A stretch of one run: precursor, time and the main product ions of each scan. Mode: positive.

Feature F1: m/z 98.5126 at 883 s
large [above 20% of base peak]: [96.0094,87.0055]
medium [5-20%]: [95.0099,87.0706]
small [below 5%]: [88.0259,86.0061,96.0384,95.9441,96.0761]

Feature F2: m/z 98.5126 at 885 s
large [above 20% of base peak]: [96.0096,87.0050]
medium [5-20%]: [97.0116,86.0057,90.9494,78.0018,88.0252]
small [below 5%]: [88.0023,89.9525]

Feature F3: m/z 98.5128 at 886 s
large [above 20% of base peak]: [87.0054,96.0103]
medium [5-20%]: [97.0093,88.0047,90.9477,78.0015,82.9975,88.9692,79.0201,88.0241,81.9798,90.9300]

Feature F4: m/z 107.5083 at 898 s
large [above 20% of base peak]: [87.0050,96.0107]
small [below 5%]: [77.9998,97.0117,96.1098,88.0058,103.0203,98.0165]

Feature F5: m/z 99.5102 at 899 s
large [above 20% of base peak]: [87.0051,96.0103,90.9474]
medium [5-20%]: [86.0084,97.0102,89.0032,77.9987]
small [below 5%]: [88.0092,93.9445]

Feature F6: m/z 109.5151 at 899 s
large [above 20% of base peak]: [87.0057,96.0098]
medium [5-20%]: [78.0006,99.0134,90.9473]
small [below 5%]: [106.0156,88.0082,105.0911,87.0843,97.0283,104.0145,86.0101,98.0079]

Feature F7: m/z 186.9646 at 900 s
large [above 20% of base peak]: [181.9496,163.9396,118.9435,135.9509,145.9307,146.9669]
medium [5-20%]: [136.9541,128.9420,159.9670,153.9556,75.9327,114.9554,118.9676,88.9378]

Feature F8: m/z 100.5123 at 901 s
large [above 20% of base peak]: [87.0045,88.0050,96.0092,89.0049]
medium [5-20%]: [90.9460,97.0136,90.9596,79.0206,86.9138,84.9472,98.9841]
small [below 5%]: [87.1181]

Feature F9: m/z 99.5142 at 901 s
large [above 20% of base peak]: [87.0064,96.0106]
medium [5-20%]: [88.0055,97.0126,98.0092,86.0078,77.9993,82.9973]
small [below 5%]: [90.9464,89.0038,83.9956,80.9959,96.9940,95.0135]

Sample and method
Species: Citrus sinensis
Mass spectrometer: maXis 4G
Extract: ethanol (100%)
Material: leaf
Title: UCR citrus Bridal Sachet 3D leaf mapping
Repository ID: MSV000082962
